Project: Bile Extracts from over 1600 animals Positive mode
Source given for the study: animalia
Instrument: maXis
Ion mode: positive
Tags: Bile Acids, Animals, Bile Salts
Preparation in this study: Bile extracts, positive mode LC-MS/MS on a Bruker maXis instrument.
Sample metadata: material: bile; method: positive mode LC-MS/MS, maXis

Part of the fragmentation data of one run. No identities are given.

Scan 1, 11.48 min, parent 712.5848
	mz 647.581 intens 49
	mz 646.609 intens 118
	mz 645.599 intens 278
	mz 645.553 intens 249
	mz 645.500 intens 78
	mz 644.591 intens 999
	mz 226.943 intens 49

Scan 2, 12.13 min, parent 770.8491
	mz 464.262 intens 24
	mz 430.906 intens 67
	mz 362.928 intens 100
	mz 362.853 intens 30
	mz 295.942 intens 24
	mz 294.938 intens 131
	mz 233.896 intens 28
	mz 227.950 intens 29
	mz 226.952 intens 999
	mz 216.932 intens 39
	mz 200.954 intens 28
	mz 177.070 intens 25
	mz 158.965 intens 230
	mz 147.985 intens 28
	mz 140.064 intens 24

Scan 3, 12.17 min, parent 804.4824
	mz 804.472 intens 437
	mz 802.450 intens 58
	mz 722.547 intens 49
	mz 544.287 intens 66
	mz 527.276 intens 65
	mz 526.252 intens 180
	mz 526.191 intens 59
	mz 525.244 intens 269
	mz 524.241 intens 999
	mz 522.222 intens 66
	mz 504.270 intens 68
	mz 504.233 intens 48
	mz 503.237 intens 92
	mz 502.259 intens 108
	mz 486.264 intens 230
	mz 484.227 intens 87
	mz 484.188 intens 41
	mz 405.845 intens 44
	mz 359.239 intens 43
	mz 294.938 intens 85
	mz 285.926 intens 44
	mz 243.939 intens 83
	mz 226.952 intens 525
	mz 200.964 intens 62
	mz 185.075 intens 42
	mz 184.074 intens 190
	mz 158.966 intens 193
	mz 148.005 intens 196

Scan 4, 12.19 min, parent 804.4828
	mz 804.478 intens 537
	mz 800.481 intens 24
	mz 544.255 intens 26
	mz 527.257 intens 47
	mz 527.226 intens 36
	mz 526.243 intens 127
	mz 525.235 intens 299
	mz 524.237 intens 999
	mz 524.115 intens 50
	mz 522.211 intens 21
	mz 520.267 intens 35
	mz 504.277 intens 40
	mz 503.254 intens 62
	mz 502.259 intens 66
	mz 502.153 intens 21
	mz 486.269 intens 58
	mz 486.232 intens 39
	mz 484.248 intens 80
	mz 430.912 intens 95
	mz 362.928 intens 47
	mz 336.925 intens 24
	mz 294.935 intens 45
	mz 227.938 intens 22
	mz 226.955 intens 401
	mz 200.950 intens 30
	mz 184.075 intens 80
	mz 158.968 intens 122
	mz 148.005 intens 92

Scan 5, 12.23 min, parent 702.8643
	mz 430.907 intens 42
	mz 362.922 intens 102
	mz 294.938 intens 36
	mz 227.956 intens 41
	mz 226.953 intens 999
	mz 158.968 intens 198

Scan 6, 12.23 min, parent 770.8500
	mz 430.918 intens 101
	mz 362.923 intens 147
	mz 294.933 intens 44
	mz 227.954 intens 27
	mz 226.952 intens 999
	mz 158.968 intens 161

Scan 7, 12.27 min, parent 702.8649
	mz 430.920 intens 37
	mz 362.928 intens 132
	mz 294.940 intens 52
	mz 228.942 intens 21
	mz 227.952 intens 46
	mz 226.953 intens 999
	mz 184.066 intens 44
	mz 158.965 intens 312

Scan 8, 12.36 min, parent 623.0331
	mz 623.032 intens 999
	mz 559.014 intens 78
	mz 558.009 intens 326
	mz 557.946 intens 49
	mz 540.985 intens 85
	mz 540.008 intens 894
	mz 478.991 intens 74
	mz 477.989 intens 444
	mz 475.993 intens 184
	mz 457.994 intens 65
	mz 455.988 intens 276
	mz 415.972 intens 172
	mz 413.977 intens 102
	mz 413.915 intens 47
	mz 393.969 intens 278
	mz 373.966 intens 91
	mz 373.940 intens 48
	mz 371.968 intens 55
	mz 353.951 intens 72
	mz 351.956 intens 141
	mz 349.966 intens 53
	mz 331.960 intens 122
	mz 290.943 intens 46
	mz 289.947 intens 52
	mz 272.945 intens 54
	mz 247.932 intens 55
	mz 206.976 intens 52
	mz 125.990 intens 50

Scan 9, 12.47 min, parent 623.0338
	mz 623.032 intens 999
	mz 558.997 intens 42
	mz 558.023 intens 345
	mz 541.010 intens 136
	mz 540.007 intens 973
	mz 493.990 intens 40
	mz 478.982 intens 42
	mz 477.989 intens 381
	mz 475.994 intens 265
	mz 457.980 intens 60
	mz 455.991 intens 208
	mz 415.971 intens 125
	mz 413.976 intens 151
	mz 395.968 intens 93
	mz 394.975 intens 41
	mz 393.969 intens 266
	mz 373.968 intens 58
	mz 353.952 intens 40
	mz 351.960 intens 91
	mz 349.961 intens 50
	mz 333.952 intens 54
	mz 331.952 intens 166
	mz 329.960 intens 56
	mz 309.950 intens 42
	mz 290.930 intens 56
	mz 287.948 intens 73
	mz 247.936 intens 45
	mz 125.994 intens 40

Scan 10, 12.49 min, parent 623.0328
	mz 623.032 intens 864
	mz 559.017 intens 56
	mz 558.018 intens 341
	mz 557.945 intens 38
	mz 541.009 intens 154
	mz 540.006 intens 999
	mz 539.879 intens 59
	mz 478.987 intens 48
	mz 477.988 intens 390
	mz 477.922 intens 59
	mz 475.994 intens 218
	mz 457.982 intens 59
	mz 455.986 intens 213
	mz 415.970 intens 175
	mz 413.972 intens 124
	mz 395.965 intens 52
	mz 393.972 intens 226
	mz 373.958 intens 54
	mz 353.957 intens 53
	mz 352.944 intens 36
	mz 351.963 intens 118
	mz 331.957 intens 138
	mz 329.960 intens 44
	mz 291.942 intens 44
	mz 289.944 intens 57
	mz 287.954 intens 41
	mz 269.945 intens 35
	mz 245.935 intens 56

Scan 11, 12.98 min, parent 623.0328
	mz 623.032 intens 918
	mz 558.019 intens 364
	mz 541.012 intens 120
	mz 540.007 intens 999
	mz 478.985 intens 58
	mz 477.988 intens 382
	mz 475.994 intens 209
	mz 457.983 intens 76
	mz 455.985 intens 209
	mz 415.977 intens 115
	mz 413.975 intens 149
	mz 411.984 intens 47
	mz 395.970 intens 66
	mz 393.970 intens 218
	mz 373.961 intens 51
	mz 353.953 intens 56
	mz 351.964 intens 113
	mz 349.966 intens 47
	mz 333.956 intens 47
	mz 331.955 intens 143
	mz 291.940 intens 51
	mz 290.933 intens 39
	mz 289.944 intens 69
	mz 287.950 intens 53
	mz 269.938 intens 41
	mz 248.983 intens 39
	mz 247.933 intens 36
	mz 245.939 intens 39

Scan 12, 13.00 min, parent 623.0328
	mz 623.032 intens 798
	mz 559.026 intens 40
	mz 558.014 intens 281
	mz 541.009 intens 110
	mz 540.006 intens 999
	mz 478.978 intens 37
	mz 477.987 intens 382
	mz 475.992 intens 243
	mz 457.978 intens 65
	mz 455.986 intens 186
	mz 415.971 intens 165
	mz 413.977 intens 162
	mz 393.971 intens 246
	mz 373.966 intens 40
	mz 353.958 intens 52
	mz 352.946 intens 43
	mz 351.960 intens 91
	mz 333.951 intens 47
	mz 331.953 intens 128
	mz 329.956 intens 42
	mz 291.944 intens 50
	mz 290.930 intens 46
	mz 290.007 intens 36
	mz 289.944 intens 77
	mz 287.945 intens 45
	mz 269.938 intens 37
	mz 204.979 intens 37
	mz 125.994 intens 46

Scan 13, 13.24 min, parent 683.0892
	mz 624.031 intens 71
	mz 623.042 intens 128
	mz 622.891 intens 62
	mz 622.026 intens 999
	mz 621.881 intens 87
	mz 558.015 intens 61
	mz 540.979 intens 51
	mz 540.002 intens 169
	mz 475.985 intens 97
	mz 359.017 intens 58
	mz 313.937 intens 55
	mz 223.056 intens 58
	mz 149.022 intens 50
	mz 134.999 intens 54

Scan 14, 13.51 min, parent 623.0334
	mz 623.033 intens 979
	mz 559.018 intens 40
	mz 558.016 intens 328
	mz 541.010 intens 141
	mz 540.005 intens 999
	mz 478.984 intens 50
	mz 477.989 intens 483
	mz 475.991 intens 264
	mz 457.985 intens 81
	mz 455.989 intens 208
	mz 415.969 intens 138
	mz 413.977 intens 174
	mz 395.969 intens 39
	mz 393.970 intens 243
	mz 373.969 intens 57
	mz 353.952 intens 47
	mz 352.946 intens 50
	mz 351.962 intens 102
	mz 333.948 intens 46
	mz 331.952 intens 138
	mz 329.956 intens 58
	mz 291.941 intens 51
	mz 290.922 intens 63
	mz 289.948 intens 75
	mz 287.951 intens 49
	mz 269.939 intens 40
	mz 247.936 intens 35
	mz 204.975 intens 42

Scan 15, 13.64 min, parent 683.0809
	mz 624.039 intens 44
	mz 623.030 intens 106
	mz 622.028 intens 999
	mz 621.943 intens 110
	mz 558.021 intens 41
	mz 540.987 intens 46
	mz 539.998 intens 96
	mz 339.213 intens 43
